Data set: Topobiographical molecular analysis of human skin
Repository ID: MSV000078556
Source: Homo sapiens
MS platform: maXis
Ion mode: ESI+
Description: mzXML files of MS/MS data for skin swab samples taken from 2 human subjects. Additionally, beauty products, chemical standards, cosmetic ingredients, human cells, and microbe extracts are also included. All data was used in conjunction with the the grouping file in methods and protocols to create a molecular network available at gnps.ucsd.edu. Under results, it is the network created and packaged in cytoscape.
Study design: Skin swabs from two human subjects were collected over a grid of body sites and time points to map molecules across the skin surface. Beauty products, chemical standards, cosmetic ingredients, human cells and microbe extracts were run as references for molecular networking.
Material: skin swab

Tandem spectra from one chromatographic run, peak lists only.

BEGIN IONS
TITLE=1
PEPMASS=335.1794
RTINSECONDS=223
121.060 5
135.102 5
145.104 5
149.057 10
150.063 7
151.065 5
198.094 5
221.109 6
253.179 7
263.207 5
296.138 5
319.181 7
333.203 7
335.181 100
END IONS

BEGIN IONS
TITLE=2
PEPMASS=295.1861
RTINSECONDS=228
105.069 12
113.058 6
125.059 14
135.119 7
155.103 7
183.137 14
191.105 9
197.119 7
209.116 100
210.120 11
257.248 17
277.174 20
293.175 13
295.189 7
END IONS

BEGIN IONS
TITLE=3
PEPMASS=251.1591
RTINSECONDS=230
96.083 5
105.028 8
119.015 5
143.083 5
149.094 7
153.092 6
189.085 5
203.106 6
217.086 5
230.115 6
233.150 18
245.074 5
249.146 21
251.160 100
END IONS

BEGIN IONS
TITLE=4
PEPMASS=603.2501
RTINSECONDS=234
261.108 20
262.112 5
363.170 5
365.134 100
365.186 6
366.138 18
367.167 5
END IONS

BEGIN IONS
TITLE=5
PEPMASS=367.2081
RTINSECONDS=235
249.184 5
277.218 4
291.163 5
331.191 5
351.254 9
365.134 100
365.229 8
367.208 11
END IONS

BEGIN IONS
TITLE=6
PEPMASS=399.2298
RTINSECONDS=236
111.081 11
126.099 17
133.100 16
138.105 11
151.077 11
163.075 15
257.191 14
267.164 13
316.134 10
337.111 12
343.246 12
381.133 10
397.215 21
399.233 100
END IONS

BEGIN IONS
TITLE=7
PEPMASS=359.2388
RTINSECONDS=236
105.033 49
106.038 7
155.052 4
159.061 5
163.075 100
164.079 8
165.083 5
193.152 4
249.182 7
281.171 4
307.228 10
319.145 7
323.184 5
359.235 11
END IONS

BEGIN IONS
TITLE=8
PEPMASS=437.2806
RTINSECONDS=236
127.045 6
143.080 8
157.108 6
209.114 6
211.094 6
218.098 5
223.005 6
245.139 6
264.117 6
283.102 6
434.213 5
435.235 25
435.272 12
437.286 100
END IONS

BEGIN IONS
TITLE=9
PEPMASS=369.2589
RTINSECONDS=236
107.088 12
113.096 10
151.109 10
223.126 15
229.145 14
267.156 12
277.212 28
307.187 11
331.191 11
335.217 18
337.201 11
351.249 14
367.151 11
367.207 100
END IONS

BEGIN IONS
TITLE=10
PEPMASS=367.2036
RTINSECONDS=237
95.086 5
143.104 4
189.044 4
201.113 4
243.083 4
243.108 4
258.097 4
351.206 6
365.135 100
365.185 9
367.206 16
END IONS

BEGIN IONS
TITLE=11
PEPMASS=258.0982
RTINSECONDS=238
105.033 47
106.036 4
163.075 100
164.078 11
239.127 38
240.129 9
258.100 20
END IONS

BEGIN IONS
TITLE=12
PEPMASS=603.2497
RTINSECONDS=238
261.108 23
262.113 5
363.175 6
365.135 100
366.139 22
367.143 5
367.202 4
385.117 6
END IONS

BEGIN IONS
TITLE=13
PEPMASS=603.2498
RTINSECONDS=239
261.108 26
262.111 6
365.135 100
366.138 18
367.141 7
387.143 4
END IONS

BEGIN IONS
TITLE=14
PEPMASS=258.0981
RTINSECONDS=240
105.034 33
106.036 5
163.075 100
164.078 14
239.128 34
240.130 12
END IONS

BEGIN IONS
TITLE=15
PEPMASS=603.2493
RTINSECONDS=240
105.069 5
133.103 6
143.104 5
259.100 5
261.108 27
267.163 4
365.134 100
366.141 25
367.104 5
367.137 12
429.206 5
END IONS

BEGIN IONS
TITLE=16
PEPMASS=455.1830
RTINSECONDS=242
99.043 9
131.087 8
261.109 8
293.043 9
322.139 9
337.673 8
357.185 8
401.225 11
415.082 8
421.290 9
452.269 9
453.206 18
453.238 13
455.188 100
END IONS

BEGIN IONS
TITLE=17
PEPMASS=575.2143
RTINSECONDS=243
105.068 8
115.053 4
137.060 5
171.118 5
205.126 4
261.109 50
262.114 6
281.169 4
291.156 5
305.173 5
337.105 100
338.111 22
358.069 6
523.363 5
END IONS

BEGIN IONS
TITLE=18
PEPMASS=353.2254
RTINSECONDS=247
93.069 5
129.070 5
184.067 5
209.114 5
224.170 5
225.091 5
235.140 5
237.125 5
240.129 5
249.062 5
251.165 5
257.095 5
351.215 29
353.229 100
END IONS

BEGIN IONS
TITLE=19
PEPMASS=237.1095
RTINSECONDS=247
105.033 59
115.075 7
117.092 5
163.074 100
164.077 13
165.079 5
172.072 4
191.112 4
END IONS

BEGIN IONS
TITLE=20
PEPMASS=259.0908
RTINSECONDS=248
97.066 9
123.044 9
143.075 9
160.146 9
164.079 36
167.104 16
167.147 8
177.115 9
187.144 9
207.134 14
238.106 8
257.206 8
257.249 17
259.094 100
END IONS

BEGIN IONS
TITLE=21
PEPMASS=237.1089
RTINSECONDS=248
95.086 6
105.034 96
105.067 8
106.035 6
127.110 7
135.037 6
135.072 6
161.098 6
163.075 100
164.079 16
183.030 7
184.059 7
191.179 7
219.147 6
END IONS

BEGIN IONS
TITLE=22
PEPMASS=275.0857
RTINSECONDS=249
121.101 7
133.101 6
139.110 7
147.120 7
165.125 6
171.066 7
172.069 6
185.120 7
191.067 6
191.182 6
209.128 7
242.087 10
251.002 7
275.088 100
END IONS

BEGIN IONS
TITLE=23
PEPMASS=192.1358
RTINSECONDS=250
91.055 4
105.029 4
107.089 4
119.049 42
120.054 4
127.054 4
133.098 6
135.119 6
162.064 4
167.975 4
172.074 3
176.119 4
188.086 5
192.138 100
END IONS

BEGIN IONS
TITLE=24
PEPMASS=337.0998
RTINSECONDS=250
97.039 5
99.051 5
119.091 5
135.081 5
171.931 5
192.071 4
207.175 5
236.113 5
277.183 5
285.194 6
295.154 5
303.192 6
335.220 20
337.104 100
END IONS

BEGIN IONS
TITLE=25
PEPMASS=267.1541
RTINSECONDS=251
125.095 5
149.131 4
173.135 4
189.126 4
203.140 5
209.117 6
215.181 4
221.156 4
231.135 5
233.148 4
247.085 6
249.148 5
265.142 10
267.156 100
END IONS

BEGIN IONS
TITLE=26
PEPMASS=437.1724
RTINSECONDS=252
106.073 6
117.070 6
119.091 7
142.077 9
217.127 6
273.165 7
295.158 9
324.134 6
377.155 32
378.160 8
434.253 7
435.241 30
435.268 35
437.175 100
END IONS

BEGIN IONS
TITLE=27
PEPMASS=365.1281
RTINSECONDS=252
108.091 56
161.063 58
161.098 62
167.069 100
178.999 60
181.085 58
184.013 69
211.062 78
239.150 71
243.092 93
287.158 58
348.217 60
363.177 96
363.214 89
END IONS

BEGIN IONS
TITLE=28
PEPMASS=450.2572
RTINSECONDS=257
107.085 4
171.102 4
227.127 58
228.131 7
245.137 48
246.142 6
397.221 27
398.223 6
415.232 100
416.235 21
END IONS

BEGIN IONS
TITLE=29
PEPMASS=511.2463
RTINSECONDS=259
107.088 15
147.083 10
191.141 16
207.100 10
235.130 12
264.709 11
413.253 14
417.244 12
461.286 12
493.284 11
495.317 12
509.237 20
509.270 30
511.250 100
END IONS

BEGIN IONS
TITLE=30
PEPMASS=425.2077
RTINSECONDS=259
99.047 11
105.033 19
127.079 11
133.104 11
141.023 12
142.076 12
211.137 20
241.153 14
261.114 13
267.153 16
345.659 12
389.267 15
423.235 29
425.214 100
END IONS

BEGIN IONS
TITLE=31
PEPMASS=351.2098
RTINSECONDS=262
95.084 4
108.078 4
118.872 4
141.094 4
180.075 4
195.172 4
220.140 6
233.119 4
234.162 4
278.147 4
329.142 4
332.191 6
349.198 17
351.213 100
END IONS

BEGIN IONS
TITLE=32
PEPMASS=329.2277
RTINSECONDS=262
91.053 13
105.033 34
105.067 13
139.110 13
149.060 100
155.106 19
157.121 29
167.109 26
207.144 16
275.202 23
277.211 13
293.210 41
311.182 16
311.220 27
END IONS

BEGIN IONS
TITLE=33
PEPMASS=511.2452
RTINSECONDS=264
191.144 6
223.135 8
261.104 6
275.126 7
351.197 7
368.193 6
441.302 9
442.221 6
443.285 7
491.308 6
508.286 7
509.272 8
509.295 11
511.249 100
END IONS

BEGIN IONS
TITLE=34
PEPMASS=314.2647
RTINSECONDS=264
99.043 8
105.033 53
107.086 8
113.098 19
149.059 100
157.083 14
167.103 13
171.103 13
238.152 8
249.238 8
277.178 9
278.245 21
294.208 9
295.187 12
END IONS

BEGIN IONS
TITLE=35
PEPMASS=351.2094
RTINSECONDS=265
93.071 9
122.060 9
147.079 8
175.150 8
177.093 11
180.083 7
201.049 8
205.163 8
209.118 11
217.122 14
336.228 9
349.194 26
349.242 10
351.213 100
END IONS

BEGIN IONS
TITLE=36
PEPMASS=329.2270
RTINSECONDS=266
105.033 32
109.103 23
131.088 18
139.110 16
149.059 100
151.110 16
155.104 21
157.121 64
195.131 15
275.199 26
277.176 16
293.209 83
294.215 32
311.219 19
END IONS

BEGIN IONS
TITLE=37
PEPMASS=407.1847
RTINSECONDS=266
118.078 6
153.019 6
153.092 5
170.087 5
178.130 5
223.064 6
229.143 9
263.161 6
365.130 6
369.200 6
371.246 20
405.184 9
405.227 9
407.189 100
END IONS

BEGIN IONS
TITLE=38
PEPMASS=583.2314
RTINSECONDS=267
124.084 21
143.086 23
146.096 18
155.095 15
168.106 15
177.110 15
221.140 16
266.242 15
291.194 16
302.269 19
523.221 15
581.289 16
581.358 42
583.237 100
END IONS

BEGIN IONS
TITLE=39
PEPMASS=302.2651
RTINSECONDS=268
117.067 8
137.058 8
183.173 7
197.121 8
200.204 12
236.238 12
237.240 10
240.237 7
264.231 11
266.246 100
267.249 23
268.204 8
283.153 8
284.255 7
END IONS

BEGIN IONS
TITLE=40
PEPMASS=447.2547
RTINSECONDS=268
145.066 21
189.095 17
227.126 14
233.122 32
241.143 30
245.136 39
259.154 25
293.169 13
321.172 100
322.175 22
323.161 13
411.234 21
427.231 16
429.248 40
END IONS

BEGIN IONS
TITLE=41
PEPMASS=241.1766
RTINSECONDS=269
97.064 9
105.032 77
106.035 20
123.139 9
125.096 39
139.113 12
163.075 100
164.079 25
193.095 9
201.190 10
205.154 16
227.115 10
239.124 17
241.177 16
END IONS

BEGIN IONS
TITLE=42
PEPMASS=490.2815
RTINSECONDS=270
145.066 18
147.048 29
191.072 24
227.125 31
235.101 22
245.136 14
246.141 11
261.110 13
299.145 13
365.197 100
366.203 29
469.242 35
470.242 34
471.252 12
END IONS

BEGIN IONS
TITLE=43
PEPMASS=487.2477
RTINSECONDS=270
147.047 13
227.127 100
233.122 12
235.097 15
245.138 33
246.145 15
277.147 13
299.149 42
323.152 16
365.199 59
451.235 12
469.242 83
470.244 24
471.248 12
END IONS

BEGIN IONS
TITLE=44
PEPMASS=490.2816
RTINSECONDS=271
145.066 12
147.046 30
189.090 12
191.071 14
227.126 25
261.106 16
277.148 13
365.197 100
366.203 27
453.290 16
469.237 23
470.242 14
471.256 15
490.277 12
END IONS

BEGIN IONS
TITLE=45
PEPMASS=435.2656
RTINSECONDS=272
112.047 9
171.100 9
229.142 18
255.068 10
319.185 10
370.083 13
370.691 9
399.240 20
400.233 12
407.145 10
415.240 12
433.211 22
433.255 35
435.270 100
END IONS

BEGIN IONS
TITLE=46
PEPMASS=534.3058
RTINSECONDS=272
103.020 11
145.068 11
147.046 43
189.093 8
191.074 26
235.098 12
236.104 16
279.122 17
367.176 14
409.222 100
410.228 46
411.225 22
531.289 14
534.314 38
END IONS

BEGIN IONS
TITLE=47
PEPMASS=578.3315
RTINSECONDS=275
147.046 35
191.073 31
235.098 19
261.110 26
337.102 36
338.104 17
365.132 24
381.192 15
411.201 27
453.252 100
454.254 32
455.252 14
575.319 19
578.336 61
END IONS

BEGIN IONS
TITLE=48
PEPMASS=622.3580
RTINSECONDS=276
103.019 24
145.065 15
147.045 37
148.048 15
191.073 30
233.123 19
279.126 19
455.229 23
497.275 100
498.279 52
499.284 30
619.376 23
620.374 18
622.364 98
END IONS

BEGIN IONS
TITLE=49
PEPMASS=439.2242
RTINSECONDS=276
95.084 7
123.044 7
125.099 7
155.146 6
156.996 8
227.124 11
251.121 8
267.166 10
360.175 7
367.220 7
423.286 8
436.271 13
437.253 10
439.229 100
END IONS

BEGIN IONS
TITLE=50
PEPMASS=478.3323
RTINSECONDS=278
227.052 4
227.122 5
245.135 5
246.143 4
267.158 4
298.275 5
316.284 36
317.285 7
442.318 5
458.297 4
460.325 5
475.259 12
476.274 4
478.337 100
END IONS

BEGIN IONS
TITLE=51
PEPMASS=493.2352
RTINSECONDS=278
101.058 8
201.114 17
218.080 6
249.101 8
259.097 8
273.169 42
274.175 12
305.177 6
401.215 43
402.219 9
473.275 23
474.276 8
491.294 7
493.242 100
END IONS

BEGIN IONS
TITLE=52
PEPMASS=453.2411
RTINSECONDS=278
103.049 9
125.099 9
173.099 10
227.125 12
247.167 11
267.117 10
267.182 10
336.166 9
415.251 11
435.237 9
451.222 11
451.261 20
451.325 14
453.246 100
END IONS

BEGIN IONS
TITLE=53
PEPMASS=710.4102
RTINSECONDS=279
103.022 17
147.048 21
184.072 13
227.127 18
235.097 18
323.151 14
349.197 15
365.134 100
366.139 18
367.138 18
585.332 21
586.340 15
707.439 15
710.417 36
END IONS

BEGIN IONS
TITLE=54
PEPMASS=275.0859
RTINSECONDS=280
99.084 6
107.088 5
150.094 5
161.058 6
164.075 6
217.171 6
220.176 6
231.084 5
235.097 6
239.162 6
257.246 9
259.194 7
273.107 8
275.087 100
END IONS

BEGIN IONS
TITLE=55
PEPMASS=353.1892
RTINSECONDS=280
95.084 6
108.091 6
123.046 7
137.131 11
152.100 6
155.111 8
171.100 11
237.154 7
243.210 6
283.116 7
291.194 11
292.121 6
351.214 16
353.193 100
END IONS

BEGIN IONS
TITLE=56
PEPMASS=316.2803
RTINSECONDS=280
105.033 37
105.069 6
107.082 5
126.104 5
127.077 5
141.071 6
149.059 100
150.061 13
189.107 7
195.172 6
223.127 7
279.195 29
280.200 11
280.263 33
END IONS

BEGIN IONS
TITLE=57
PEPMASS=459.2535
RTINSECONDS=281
99.045 14
105.069 15
125.061 14
227.128 52
228.132 15
245.140 24
253.143 85
254.143 22
261.111 19
271.156 38
423.236 39
426.238 15
441.246 100
442.246 32
END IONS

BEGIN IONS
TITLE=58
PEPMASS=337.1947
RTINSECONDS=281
91.057 8
123.081 8
155.111 8
163.039 8
167.085 8
199.096 11
204.053 8
214.155 8
225.118 12
231.105 8
316.284 17
335.182 47
335.217 68
337.198 100
END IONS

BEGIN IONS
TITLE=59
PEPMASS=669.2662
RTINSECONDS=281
105.071 22
117.073 13
125.094 14
133.076 10
169.101 16
181.045 12
227.145 13
353.190 19
399.479 10
472.178 10
489.188 10
667.283 13
667.375 12
669.271 100
END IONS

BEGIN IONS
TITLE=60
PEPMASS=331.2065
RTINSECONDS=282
105.033 37
149.059 100
150.062 20
151.071 11
157.086 15
171.100 11
185.117 14
189.110 14
277.213 19
279.195 19
280.268 15
293.206 12
295.230 12
316.281 24
END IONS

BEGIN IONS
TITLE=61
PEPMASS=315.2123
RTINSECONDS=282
105.032 22
149.059 62
155.105 6
159.083 6
214.217 6
237.222 5
248.237 6
250.253 16
263.233 6
279.194 8
280.264 100
281.264 26
298.274 17
299.272 9
END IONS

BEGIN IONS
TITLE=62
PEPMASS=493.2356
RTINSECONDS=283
139.113 4
197.119 4
251.174 6
295.205 5
313.161 5
325.183 5
344.665 4
448.299 5
455.262 5
461.952 4
477.288 6
491.258 14
491.302 6
493.239 100
END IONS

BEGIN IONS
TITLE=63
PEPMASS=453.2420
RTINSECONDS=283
104.110 6
107.084 5
109.066 6
209.113 8
227.126 8
229.187 5
293.208 7
319.263 5
350.112 5
377.154 6
379.224 5
451.229 11
451.265 13
453.246 100
END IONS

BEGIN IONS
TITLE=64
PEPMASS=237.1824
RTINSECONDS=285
100.086 9
105.033 48
106.036 8
109.104 10
125.099 8
127.112 17
139.110 8
145.096 12
151.111 15
163.075 100
164.079 25
167.904 8
177.126 21
201.164 8
END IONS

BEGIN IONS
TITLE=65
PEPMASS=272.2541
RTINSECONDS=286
100.070 5
105.036 4
117.067 4
135.113 5
155.104 5
186.017 4
224.237 21
225.241 6
236.233 8
254.247 100
255.250 19
270.161 5
272.258 8
END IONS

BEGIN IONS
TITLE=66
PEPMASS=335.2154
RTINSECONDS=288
121.069 5
125.054 5
149.136 10
156.078 5
171.131 5
181.082 8
189.090 5
205.120 5
270.118 6
281.179 7
314.672 5
316.276 7
333.207 15
335.217 100
END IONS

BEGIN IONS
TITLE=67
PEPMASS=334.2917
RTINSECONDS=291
105.032 23
139.116 9
149.059 89
150.061 13
166.124 10
177.020 9
183.140 10
298.270 26
299.279 9
316.282 55
317.290 18
319.225 12
332.316 12
334.295 100
END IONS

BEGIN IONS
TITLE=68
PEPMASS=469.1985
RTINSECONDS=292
119.083 20
223.127 7
261.110 14
279.201 10
307.166 8
349.163 7
401.292 7
409.180 17
417.284 9
435.233 10
435.277 9
453.263 13
467.262 9
469.203 100
END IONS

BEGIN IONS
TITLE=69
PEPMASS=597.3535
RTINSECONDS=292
125.094 14
163.114 12
227.127 11
228.147 9
325.194 11
359.248 9
366.131 9
411.235 15
543.375 11
545.326 10
564.368 9
581.335 11
595.344 31
597.357 100
END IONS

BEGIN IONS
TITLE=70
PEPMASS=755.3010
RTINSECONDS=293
107.047 8
107.088 12
141.066 10
195.113 15
196.123 8
304.280 11
305.176 11
434.230 9
457.008 10
555.267 9
591.268 9
623.345 10
753.345 17
755.306 100
END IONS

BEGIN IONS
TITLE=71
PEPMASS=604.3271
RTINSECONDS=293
125.093 14
227.127 15
261.109 26
337.101 18
365.134 100
366.139 22
383.205 14
387.237 10
399.201 14
413.211 13
414.219 13
569.294 30
587.338 11
602.340 13
END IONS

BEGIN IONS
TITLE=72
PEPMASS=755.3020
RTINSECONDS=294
95.049 13
107.050 9
131.084 18
167.083 11
171.113 8
227.135 9
253.164 15
259.152 8
274.164 9
316.282 8
395.188 9
751.376 13
753.476 13
755.311 100
END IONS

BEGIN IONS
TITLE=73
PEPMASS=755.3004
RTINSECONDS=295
107.049 10
117.070 9
131.085 8
167.086 10
169.104 9
183.110 9
195.114 11
253.154 13
254.158 8
614.290 11
752.419 16
753.442 8
753.492 8
755.307 100
END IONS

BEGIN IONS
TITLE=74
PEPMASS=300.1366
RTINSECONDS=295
105.032 34
107.047 33
125.093 32
163.075 100
164.080 32
165.086 41
189.112 33
239.128 34
239.234 31
245.068 28
257.248 84
258.242 33
283.187 24
300.139 64
END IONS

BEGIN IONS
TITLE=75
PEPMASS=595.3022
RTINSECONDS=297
125.096 7
136.083 5
159.111 4
209.077 5
229.149 5
317.173 6
323.217 5
337.099 4
365.132 5
377.181 5
579.351 4
592.351 6
593.324 14
595.308 100
END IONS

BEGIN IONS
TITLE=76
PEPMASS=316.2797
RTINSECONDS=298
105.033 50
119.087 8
149.060 100
149.136 12
150.061 24
163.075 12
231.089 9
245.067 10
245.223 13
263.237 12
280.261 32
298.274 25
299.279 10
316.283 89
END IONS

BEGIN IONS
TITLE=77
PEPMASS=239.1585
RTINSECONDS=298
99.081 9
105.034 63
107.043 8
111.041 8
123.048 8
124.043 8
135.083 10
151.106 8
157.069 8
163.073 92
164.079 13
205.157 11
217.075 8
239.160 100
END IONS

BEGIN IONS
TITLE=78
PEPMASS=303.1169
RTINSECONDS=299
109.068 3
111.980 3
125.094 3
128.074 5
128.962 3
198.077 3
199.142 3
217.116 3
243.120 3
247.083 3
261.105 3
283.173 3
301.140 11
303.120 100
END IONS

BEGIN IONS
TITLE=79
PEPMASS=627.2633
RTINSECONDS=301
125.096 12
139.073 12
166.085 10
223.140 10
227.062 31
227.127 24
228.059 13
245.068 45
281.162 15
469.241 11
611.344 13
624.348 11
625.332 33
627.268 100
END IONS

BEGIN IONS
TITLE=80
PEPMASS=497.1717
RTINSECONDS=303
113.096 3
119.083 4
141.089 3
145.101 3
209.153 4
211.172 3
261.108 15
325.198 3
445.293 5
464.305 4
479.299 3
481.315 3
494.224 3
497.178 100
END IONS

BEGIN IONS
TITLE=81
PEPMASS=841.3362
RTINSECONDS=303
192.097 8
210.214 7
229.121 10
421.192 8
422.196 8
465.252 9
472.943 8
481.218 11
501.314 8
541.299 10
761.353 10
837.455 12
839.485 13
841.347 100
END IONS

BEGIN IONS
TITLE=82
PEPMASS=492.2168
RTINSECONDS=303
105.034 20
117.089 46
125.096 12
149.027 13
149.059 100
193.085 56
194.090 15
211.098 23
261.105 11
341.100 53
343.108 12
400.147 12
472.312 11
475.263 11
END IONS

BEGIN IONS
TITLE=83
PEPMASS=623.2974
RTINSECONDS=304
108.086 4
125.099 6
179.031 4
209.077 8
227.124 5
228.129 4
279.192 4
290.171 4
337.102 6
399.226 4
621.326 7
621.373 9
621.407 6
623.302 100
END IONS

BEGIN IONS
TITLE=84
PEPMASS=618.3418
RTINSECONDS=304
123.081 21
189.111 15
227.129 31
365.139 16
397.223 17
413.216 53
414.220 16
416.226 16
583.307 100
584.316 26
585.333 16
601.353 19
615.315 15
618.344 27
END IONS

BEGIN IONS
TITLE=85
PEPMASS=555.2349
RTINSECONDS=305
105.065 9
107.083 11
125.096 10
145.099 8
168.104 11
173.132 14
292.193 9
362.246 9
495.225 10
505.349 13
521.347 9
539.344 9
553.299 16
555.241 100
END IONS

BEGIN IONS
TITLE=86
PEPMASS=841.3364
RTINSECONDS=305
107.049 7
117.071 8
133.101 7
142.072 8
143.083 8
157.105 8
169.098 7
179.084 7
231.114 6
279.176 7
361.177 7
481.210 10
635.362 7
841.345 100
END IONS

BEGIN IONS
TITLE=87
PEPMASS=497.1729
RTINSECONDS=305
129.054 5
143.113 5
151.115 7
163.077 6
183.099 6
227.130 5
261.108 12
295.182 7
336.750 5
443.290 5
461.326 5
465.249 6
495.277 9
497.177 100
END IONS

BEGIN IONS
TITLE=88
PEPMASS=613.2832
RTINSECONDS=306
199.060 15
209.049 11
227.066 12
227.127 14
239.125 11
245.072 18
253.189 11
351.084 11
455.206 12
595.378 12
597.329 15
610.331 12
611.338 28
613.290 100
END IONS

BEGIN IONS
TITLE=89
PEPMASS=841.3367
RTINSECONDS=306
133.067 5
137.099 5
195.078 6
243.145 6
277.149 6
279.171 10
377.213 6
421.191 8
522.307 6
644.379 6
837.382 6
838.386 6
839.408 8
841.344 100
END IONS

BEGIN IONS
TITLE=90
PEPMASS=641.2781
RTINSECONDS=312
151.110 16
227.125 19
245.068 49
246.072 12
263.081 35
267.072 12
302.093 12
454.195 14
591.358 12
607.358 12
621.300 12
637.387 12
639.341 12
641.287 100
END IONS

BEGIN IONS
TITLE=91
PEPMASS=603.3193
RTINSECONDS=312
125.095 13
227.127 53
241.142 12
261.109 14
365.135 49
397.221 42
401.219 15
415.231 100
416.236 18
549.308 11
567.315 40
568.316 10
585.326 45
586.326 20
END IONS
